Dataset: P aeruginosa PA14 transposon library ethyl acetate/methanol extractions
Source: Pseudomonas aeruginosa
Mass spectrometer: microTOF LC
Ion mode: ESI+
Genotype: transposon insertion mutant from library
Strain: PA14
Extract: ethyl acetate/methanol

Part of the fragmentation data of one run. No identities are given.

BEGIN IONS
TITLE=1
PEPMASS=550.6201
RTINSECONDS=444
81.064 1
83.079 1
153.127 1
172.149 1
211.135 1
239.105 1
296.325 2
297.336 1
298.345 10
299.348 1
381.111 1
440.274 1
524.324 1
548.300 1
548.610 1
550.627 100
END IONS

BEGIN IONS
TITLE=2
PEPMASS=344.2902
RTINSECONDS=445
74.060 1
175.063 1
179.135 1
183.175 1
230.151 1
231.169 1
232.159 1
240.237 1
245.183 2
246.065 1
246.185 1
249.768 1
272.201 1
287.220 1
288.229 1
301.247 1
314.242 2
328.263 16
329.268 6
330.269 2
342.234 1
344.294 100
END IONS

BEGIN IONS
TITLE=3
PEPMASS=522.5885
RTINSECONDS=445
130.157 4
135.108 3
191.110 2
191.172 2
224.129 3
226.090 2
252.252 3
260.159 4
268.303 7
270.319 6
298.341 9
299.358 3
307.117 2
329.239 3
335.199 3
461.358 3
479.342 3
519.199 4
520.580 2
522.594 100
END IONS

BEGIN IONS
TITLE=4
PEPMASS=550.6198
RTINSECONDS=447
135.969 1
143.030 1
287.177 1
293.171 1
296.330 2
298.348 14
299.346 3
321.331 1
496.449 1
548.337 1
548.518 1
550.627 100
END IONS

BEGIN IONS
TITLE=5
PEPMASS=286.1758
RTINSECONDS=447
146.060 16
147.065 18
154.060 6
159.070 10
171.055 8
172.074 5
174.064 7
175.066 68
176.068 19
184.083 5
186.056 79
187.057 12
188.067 28
189.080 9
199.105 6
200.080 12
201.077 10
202.087 12
203.079 4
214.087 5
241.170 6
286.179 100
END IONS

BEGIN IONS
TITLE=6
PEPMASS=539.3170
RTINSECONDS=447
162.057 3
201.116 4
214.119 4
260.170 4
365.180 7
371.222 3
385.150 3
441.211 21
451.283 3
472.654 4
494.845 3
497.274 100
498.284 31
499.293 8
516.278 5
524.486 4
536.626 10
537.248 4
537.400 3
539.320 12
END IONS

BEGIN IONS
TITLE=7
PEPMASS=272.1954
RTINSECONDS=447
159.065 99
168.076 19
172.076 100
173.093 13
175.072 32
184.072 68
185.082 65
186.090 34
188.065 18
201.071 24
223.081 12
258.194 16
270.188 95
END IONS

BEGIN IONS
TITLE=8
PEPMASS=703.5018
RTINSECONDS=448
87.035 7
185.102 18
190.116 8
251.039 8
260.165 12
272.194 8
274.140 9
276.159 9
286.143 11
287.181 11
301.026 7
304.147 11
332.152 8
350.154 8
367.148 8
435.300 10
479.241 13
480.260 9
591.391 33
644.528 8
701.462 8
703.507 100
END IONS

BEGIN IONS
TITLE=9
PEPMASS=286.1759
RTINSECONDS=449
146.058 30
147.065 10
148.082 5
155.074 4
158.057 10
159.063 6
160.042 5
161.052 4
175.063 48
176.072 11
184.074 10
186.054 76
187.056 7
188.075 18
189.074 7
190.080 5
199.150 5
200.069 11
202.077 10
203.091 4
254.942 7
286.179 100
END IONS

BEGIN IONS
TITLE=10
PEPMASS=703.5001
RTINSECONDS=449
163.072 4
258.138 6
284.311 5
313.145 5
357.076 5
358.210 7
371.234 5
406.200 4
461.235 4
469.113 7
479.252 11
480.264 9
506.354 4
536.332 4
537.365 4
538.385 5
591.382 12
592.388 15
700.472 4
701.459 6
701.582 4
703.508 100
END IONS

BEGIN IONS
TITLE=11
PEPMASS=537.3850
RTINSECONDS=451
120.080 3
130.160 3
149.131 3
183.063 3
195.140 3
230.123 3
230.191 3
270.174 3
320.165 3
332.125 3
368.120 4
369.209 3
461.371 3
490.330 4
493.407 3
496.333 4
497.299 5
498.266 3
518.864 5
534.345 3
535.341 5
537.392 100
END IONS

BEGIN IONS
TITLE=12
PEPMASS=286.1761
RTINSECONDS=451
118.077 10
119.077 9
146.056 22
159.068 12
172.073 20
175.059 63
176.064 17
177.067 18
183.071 8
186.051 80
188.074 24
189.085 11
199.095 10
200.068 11
201.074 10
202.092 12
207.034 8
208.080 11
225.103 12
286.178 100
END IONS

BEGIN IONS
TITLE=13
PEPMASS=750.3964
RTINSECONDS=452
86.092 6
158.971 4
219.166 5
249.153 4
335.070 3
348.182 4
351.090 3
387.200 3
404.440 6
505.191 4
545.238 3
685.435 7
693.356 5
696.350 5
709.377 100
710.380 36
711.381 41
712.376 11
713.362 4
724.403 4
747.382 4
748.537 4
END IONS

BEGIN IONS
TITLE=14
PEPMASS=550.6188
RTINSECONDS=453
71.084 2
83.085 2
195.978 1
244.168 1
298.345 18
299.351 4
300.337 1
307.112 2
359.078 1
363.166 1
419.239 2
441.197 2
497.279 5
498.296 2
498.438 1
521.438 3
547.400 1
548.414 1
550.625 100
END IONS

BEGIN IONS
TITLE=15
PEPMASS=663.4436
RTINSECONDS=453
130.160 5
270.248 5
286.205 4
327.080 11
363.171 8
364.157 4
383.145 32
384.151 7
418.208 7
439.198 50
440.203 20
487.695 8
495.265 100
496.261 53
497.262 8
551.323 73
552.333 24
553.351 14
607.384 48
608.387 17
609.390 6
661.443 6
END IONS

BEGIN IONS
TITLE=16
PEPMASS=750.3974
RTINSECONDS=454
69.073 8
88.114 16
89.068 5
89.116 8
250.080 6
315.053 5
325.284 7
387.211 8
401.217 6
414.839 7
435.233 6
440.193 6
505.593 7
582.283 5
654.321 5
655.332 7
693.341 13
695.341 7
709.381 100
710.384 71
711.382 46
712.387 19
END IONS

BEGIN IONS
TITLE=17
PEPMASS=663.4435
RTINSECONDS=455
147.114 2
251.043 2
307.108 4
308.108 3
327.085 8
363.161 3
383.140 38
383.992 2
384.142 4
419.226 2
439.201 50
440.205 9
441.198 6
495.262 100
496.266 32
497.292 5
551.326 60
552.325 21
553.339 6
607.390 26
608.395 10
661.460 3
END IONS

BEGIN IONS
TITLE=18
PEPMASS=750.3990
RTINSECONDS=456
88.107 39
331.151 7
441.265 7
487.175 6
490.191 7
523.231 8
553.727 11
631.470 6
637.298 7
653.344 7
693.341 12
694.342 4
695.360 14
696.345 6
709.376 100
710.392 34
711.371 43
712.384 12
717.644 7
746.583 8
END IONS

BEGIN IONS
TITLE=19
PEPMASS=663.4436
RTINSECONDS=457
147.113 5
251.046 3
327.077 9
328.083 5
383.140 30
384.143 9
439.203 81
440.204 18
441.221 3
495.265 100
496.269 37
497.269 9
551.328 96
552.331 29
553.327 7
607.393 33
608.400 12
663.448 3
END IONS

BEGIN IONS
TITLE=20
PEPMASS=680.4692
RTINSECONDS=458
147.115 8
251.050 12
327.078 6
381.100 5
383.140 32
439.203 37
440.204 8
469.307 7
494.307 5
495.263 100
495.456 13
496.261 21
497.277 5
551.327 65
552.340 22
607.387 63
608.405 21
626.484 6
654.519 8
663.452 22
664.461 10
678.408 6
END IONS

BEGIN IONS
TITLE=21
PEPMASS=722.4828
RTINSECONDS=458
383.142 21
415.010 5
439.204 49
440.204 11
441.239 5
442.083 8
495.265 96
496.263 24
551.336 63
552.328 21
553.333 5
557.199 5
558.900 10
607.395 37
608.388 31
609.408 5
660.436 5
663.457 29
664.473 10
685.443 100
686.445 12
703.455 6
END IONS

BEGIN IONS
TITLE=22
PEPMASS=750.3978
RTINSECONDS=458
88.109 19
227.204 6
441.279 4
442.297 6
462.195 6
487.167 7
522.226 5
580.273 5
581.317 4
583.271 4
617.503 4
631.419 5
653.313 5
685.436 5
693.360 12
694.344 8
695.351 5
709.386 100
710.385 45
711.382 30
712.375 11
713.374 5
END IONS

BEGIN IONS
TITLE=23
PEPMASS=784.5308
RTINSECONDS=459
122.097 100
123.098 11
124.088 6
439.194 3
495.263 11
551.328 2
608.398 2
663.471 2
END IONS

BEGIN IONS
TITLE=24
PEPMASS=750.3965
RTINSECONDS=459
88.110 14
90.088 3
209.132 3
227.204 3
333.069 3
351.093 3
387.206 3
419.202 4
521.237 3
571.235 3
653.327 6
685.428 4
693.352 19
694.355 8
695.354 8
709.386 100
709.599 3
710.386 58
711.377 50
712.390 20
734.358 3
734.894 3
END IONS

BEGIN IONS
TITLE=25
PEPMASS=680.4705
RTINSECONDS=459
161.142 6
194.981 6
251.040 9
327.070 8
383.137 22
419.241 7
439.199 66
440.212 21
495.265 100
496.272 17
497.266 7
551.326 57
552.331 31
553.331 6
569.986 11
573.370 8
607.389 63
608.388 42
609.424 8
610.396 8
663.446 33
664.458 14
END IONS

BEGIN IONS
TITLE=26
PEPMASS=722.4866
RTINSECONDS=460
317.061 5
327.070 3
383.136 5
385.757 3
439.211 22
440.220 3
495.265 38
496.271 13
497.256 3
528.041 3
551.326 31
552.328 13
607.391 19
608.402 7
609.415 3
663.453 9
664.476 3
675.146 3
685.438 100
686.438 16
687.441 4
703.426 3
END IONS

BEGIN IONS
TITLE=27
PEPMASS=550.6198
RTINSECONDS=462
123.118 13
298.345 100
507.360 18
513.524 11
548.357 20
END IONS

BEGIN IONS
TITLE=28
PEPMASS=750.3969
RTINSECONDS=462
90.094 3
269.098 5
333.068 3
351.081 4
418.745 3
521.217 3
583.281 3
603.408 3
608.413 3
631.417 4
653.304 3
667.071 3
685.434 6
693.346 8
694.347 6
695.365 4
709.380 100
710.227 3
710.383 40
711.383 49
712.384 17
718.672 3
END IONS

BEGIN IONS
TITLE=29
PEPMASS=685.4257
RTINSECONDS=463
90.974 1
185.122 2
243.115 2
274.183 2
286.196 1
299.051 2
319.209 2
327.058 2
441.208 2
452.395 1
496.274 3
497.286 3
553.338 2
587.527 1
617.500 3
617.626 1
672.184 1
682.130 1
682.609 2
683.455 3
683.599 2
685.435 100
END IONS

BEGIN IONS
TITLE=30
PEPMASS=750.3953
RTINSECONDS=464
88.108 4
217.115 3
271.077 3
305.222 4
315.044 3
333.068 3
387.201 5
449.215 3
518.388 2
555.485 3
584.272 2
638.282 5
653.297 3
654.340 2
693.345 5
695.355 2
709.381 100
710.387 41
711.381 37
711.644 3
712.387 10
713.367 2
END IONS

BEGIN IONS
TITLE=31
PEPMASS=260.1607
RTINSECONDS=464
133.049 16
146.059 33
158.065 15
163.056 13
174.053 16
175.060 100
176.069 13
186.053 38
187.089 14
188.067 25
189.084 19
217.096 16
245.127 13
258.150 14
END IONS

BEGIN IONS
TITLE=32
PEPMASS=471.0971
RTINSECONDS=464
112.048 9
116.052 34
117.055 11
128.140 8
163.146 12
171.996 5
172.113 100
173.112 13
174.110 11
182.039 13
213.169 8
241.191 9
242.191 10
269.098 11
329.182 13
469.347 27
END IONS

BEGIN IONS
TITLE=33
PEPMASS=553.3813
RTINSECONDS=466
263.198 5
296.332 2
298.347 16
299.359 2
312.168 3
313.182 76
314.185 11
315.178 3
550.627 100
551.630 53
553.387 13
END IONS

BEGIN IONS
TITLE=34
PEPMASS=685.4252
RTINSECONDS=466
135.116 6
212.091 8
224.054 10
230.124 6
260.170 7
270.176 7
283.184 5
283.270 5
305.233 7
313.190 8
355.321 8
371.739 8
381.125 6
404.314 7
455.328 6
459.540 17
496.279 7
553.378 7
608.381 6
617.497 10
683.422 7
685.431 100
END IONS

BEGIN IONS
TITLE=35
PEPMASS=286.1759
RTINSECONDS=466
132.051 11
133.049 11
141.055 12
146.057 16
158.097 11
170.087 24
172.066 10
174.057 14
175.061 100
183.090 10
184.105 9
186.057 97
187.062 15
188.074 22
198.108 9
200.069 14
202.093 10
214.082 9
226.110 11
240.241 11
270.181 9
284.328 18
END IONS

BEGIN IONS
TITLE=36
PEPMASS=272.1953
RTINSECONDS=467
100.073 17
132.080 11
146.057 21
147.068 10
158.065 15
159.066 100
162.089 11
172.071 40
173.081 17
175.063 14
184.077 15
185.084 39
186.081 30
198.099 12
199.096 13
219.082 15
270.189 92
270.322 12
END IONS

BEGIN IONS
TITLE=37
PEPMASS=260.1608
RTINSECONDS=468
104.045 3
118.057 5
133.049 4
135.064 5
146.057 9
147.065 8
159.068 20
172.082 4
174.053 4
175.061 55
176.073 12
177.059 6
186.061 17
187.061 3
188.070 13
189.084 4
200.096 4
202.093 8
258.149 14
260.165 100
END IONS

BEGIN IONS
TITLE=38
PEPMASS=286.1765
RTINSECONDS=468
146.057 8
147.066 11
159.076 5
161.068 3
162.057 5
172.074 4
172.166 4
174.051 6
175.064 48
176.068 9
184.079 6
186.054 47
186.129 4
187.064 6
188.071 19
200.082 4
201.077 6
202.039 6
214.085 7
259.174 4
270.173 4
286.179 100
END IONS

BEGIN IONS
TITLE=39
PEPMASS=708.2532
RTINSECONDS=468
176.136 4
279.105 4
299.026 6
317.033 8
318.029 4
319.036 4
333.061 6
335.053 7
415.113 4
417.115 4
433.118 10
435.107 4
477.156 6
595.163 5
651.207 8
653.208 7
667.240 100
668.240 35
669.225 34
670.230 13
671.221 10
685.256 10
END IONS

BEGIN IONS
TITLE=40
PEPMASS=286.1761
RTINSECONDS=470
146.059 31
147.068 9
158.057 13
174.053 19
175.062 46
176.072 17
177.059 9
185.078 11
186.054 100
187.058 36
188.071 53
189.080 12
200.075 26
201.071 11
202.079 17
214.082 11
223.100 10
241.230 11
242.131 11
270.196 10
284.161 11
284.327 10
END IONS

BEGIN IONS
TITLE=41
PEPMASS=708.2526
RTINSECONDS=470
265.939 9
299.025 15
311.996 11
337.140 7
383.081 13
435.114 9
436.125 12
479.076 8
483.315 10
495.264 9
552.333 7
573.200 7
613.201 7
651.210 10
652.205 8
667.233 100
668.245 29
669.236 38
670.229 13
685.241 9
706.417 10
708.262 7
END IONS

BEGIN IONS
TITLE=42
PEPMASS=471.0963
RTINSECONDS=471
116.053 22
140.140 11
172.118 100
173.113 24
174.103 11
194.074 9
247.216 7
286.034 8
287.026 9
288.031 8
314.071 11
369.358 8
428.241 10
429.878 7
431.359 8
467.802 11
469.312 11
471.101 13
END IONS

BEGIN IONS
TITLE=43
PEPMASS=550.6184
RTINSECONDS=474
244.179 10
271.172 5
286.155 6
296.327 10
298.346 100
299.349 38
300.368 4
313.184 6
314.806 6
321.926 5
342.180 5
357.186 6
369.212 4
390.352 4
407.281 4
498.810 5
502.090 4
544.840 8
547.369 9
548.352 7
548.591 5
548.760 5
END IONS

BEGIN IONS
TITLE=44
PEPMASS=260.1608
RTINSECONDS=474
118.071 6
132.051 7
145.050 8
146.053 11
147.067 14
147.122 9
159.060 7
161.044 8
172.079 5
175.062 100
176.066 12
184.100 6
186.060 7
188.071 7
189.072 4
190.090 5
245.117 6
247.127 5
END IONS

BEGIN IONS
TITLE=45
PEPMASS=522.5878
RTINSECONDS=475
268.293 49
269.297 30
270.314 56
298.349 100
300.342 27
481.342 32
483.414 26
519.419 22
END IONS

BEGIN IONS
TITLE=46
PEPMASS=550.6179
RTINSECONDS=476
71.079 7
195.115 4
211.044 4
213.086 4
296.335 13
298.345 100
299.344 6
350.938 4
358.851 4
380.156 4
454.445 4
491.294 8
498.910 5
502.405 3
507.432 3
546.478 6
548.292 6
548.898 4
END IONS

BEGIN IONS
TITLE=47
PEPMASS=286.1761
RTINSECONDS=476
146.057 24
147.063 16
159.063 15
162.057 9
174.057 19
175.062 59
176.066 7
177.068 8
184.075 10
186.056 100
187.065 11
188.068 18
189.074 21
197.069 9
198.082 7
201.071 8
202.087 15
210.082 9
214.083 20
226.125 9
240.232 11
272.192 7
END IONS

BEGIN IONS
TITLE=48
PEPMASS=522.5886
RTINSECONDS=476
109.099 31
217.190 30
270.316 94
271.330 100
297.323 25
298.342 35
299.238 37
299.357 60
302.223 24
321.149 23
441.816 25
448.486 39
481.386 28
519.337 45
END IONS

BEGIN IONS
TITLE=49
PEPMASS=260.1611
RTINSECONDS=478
102.046 3
116.050 3
147.071 2
158.060 3
162.048 2
172.071 5
175.062 56
176.072 4
186.055 8
188.068 11
189.071 6
195.114 3
196.103 2
242.151 2
245.116 2
258.159 3
260.165 100
END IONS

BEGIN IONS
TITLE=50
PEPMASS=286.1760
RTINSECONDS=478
146.061 27
147.060 16
148.067 11
159.068 14
173.079 14
174.055 37
175.062 91
184.073 18
186.058 100
187.054 15
188.068 55
189.071 9
198.137 11
201.080 12
202.089 10
204.867 13
214.080 15
214.157 12
226.119 10
270.190 9
284.188 15
284.331 21
END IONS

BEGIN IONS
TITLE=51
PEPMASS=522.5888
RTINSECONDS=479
205.131 4
270.318 15
282.048 3
298.344 12
299.359 3
444.363 3
480.348 3
481.367 2
483.343 6
491.349 3
501.375 3
519.432 3
522.593 100
END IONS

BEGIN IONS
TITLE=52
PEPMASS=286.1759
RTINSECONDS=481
105.042 5
128.045 5
130.058 7
146.059 9
147.065 10
162.056 14
172.073 5
174.065 5
175.059 46
176.059 6
184.065 7
186.053 60
187.060 7
187.872 5
188.071 12
189.071 9
229.891 6
240.220 5
257.186 5
284.196 5
284.315 6
286.179 100
END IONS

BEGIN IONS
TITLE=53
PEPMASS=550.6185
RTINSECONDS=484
108.083 6
156.100 7
240.093 8
286.196 7
288.205 9
296.333 13
298.346 100
299.350 42
465.215 5
502.418 6
509.384 9
523.990 7
546.596 5
547.506 7
548.019 5
548.349 10
548.480 5
548.849 9
END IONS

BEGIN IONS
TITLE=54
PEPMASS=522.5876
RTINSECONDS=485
243.095 4
268.304 12
270.312 9
271.330 6
298.344 6
299.339 12
322.875 8
355.092 6
381.299 6
449.309 5
450.377 4
481.313 7
484.381 4
491.237 6
520.355 6
522.593 100
END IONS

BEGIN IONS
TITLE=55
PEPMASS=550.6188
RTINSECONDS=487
102.123 1
195.095 1
267.176 1
286.184 2
296.324 2
297.332 1
298.343 13
299.273 1
299.352 4
300.351 1
311.196 1
383.204 1
481.255 1
502.273 1
507.352 1
511.379 1
547.394 1
548.069 1
548.369 1
550.625 100
END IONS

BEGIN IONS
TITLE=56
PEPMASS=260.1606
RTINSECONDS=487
118.063 5
130.058 3
146.057 14
147.065 6
159.068 8
162.056 5
174.052 3
175.060 52
176.073 9
177.067 3
186.080 5
188.073 8
190.159 4
198.089 3
200.092 4
258.145 8
260.164 100
END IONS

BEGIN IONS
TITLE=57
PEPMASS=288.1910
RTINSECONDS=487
102.046 4
107.084 5
120.081 5
146.053 5
159.069 21
162.056 4
170.081 5
174.057 5
175.060 18
176.064 4
177.067 5
183.072 4
186.053 49
187.056 6
188.071 9
200.104 5
202.084 6
226.157 4
242.121 4
258.178 4
286.179 45
288.195 100
END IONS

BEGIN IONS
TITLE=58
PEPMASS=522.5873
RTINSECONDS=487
227.174 5
270.308 21
271.320 9
298.336 11
299.341 6
320.142 5
481.385 13
482.403 7
483.369 6
504.375 7
519.329 6
522.592 100
END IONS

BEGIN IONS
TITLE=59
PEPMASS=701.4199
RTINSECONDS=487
90.064 8
131.158 12
163.129 8
194.197 11
258.148 17
443.959 6
475.400 7
527.437 7
572.481 11
624.380 8
625.381 12
659.286 6
698.432 4
699.387 11
701.423 100
END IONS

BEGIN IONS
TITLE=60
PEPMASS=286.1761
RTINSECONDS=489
103.053 12
146.059 23
147.066 18
162.064 11
175.062 60
175.975 11
176.064 15
183.166 9
186.055 100
186.145 10
186.842 10
187.043 10
188.071 24
202.084 12
215.100 9
226.138 10
239.875 9
240.226 10
244.118 10
270.185 11
272.201 8
284.203 15
END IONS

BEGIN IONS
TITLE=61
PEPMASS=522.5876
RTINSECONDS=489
94.063 7
124.081 5
130.158 4
211.043 5
270.317 8
271.318 5
298.340 17
299.358 4
338.334 5
343.252 4
356.317 4
358.148 6
399.406 4
463.290 4
481.353 15
485.375 4
519.257 5
519.387 4
520.328 6
522.593 100
END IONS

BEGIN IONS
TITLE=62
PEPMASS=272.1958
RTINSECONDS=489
144.080 5
146.041 5
159.064 39
160.074 4
168.078 8
169.085 5
172.077 12
173.090 6
175.054 8
184.075 31
185.087 8
186.097 7
186.982 6
188.069 11
199.086 9
214.109 5
270.183 39
272.198 100
END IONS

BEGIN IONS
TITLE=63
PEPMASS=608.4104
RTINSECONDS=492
90.980 1
116.050 1
133.086 1
134.095 1
147.091 1
164.141 1
164.917 1
271.077 1
315.054 2
317.054 2
333.066 1
334.069 1
335.067 3
415.204 1
457.270 1
476.300 1
527.292 1
531.390 1
559.381 1
605.408 1
606.382 2
608.419 100
END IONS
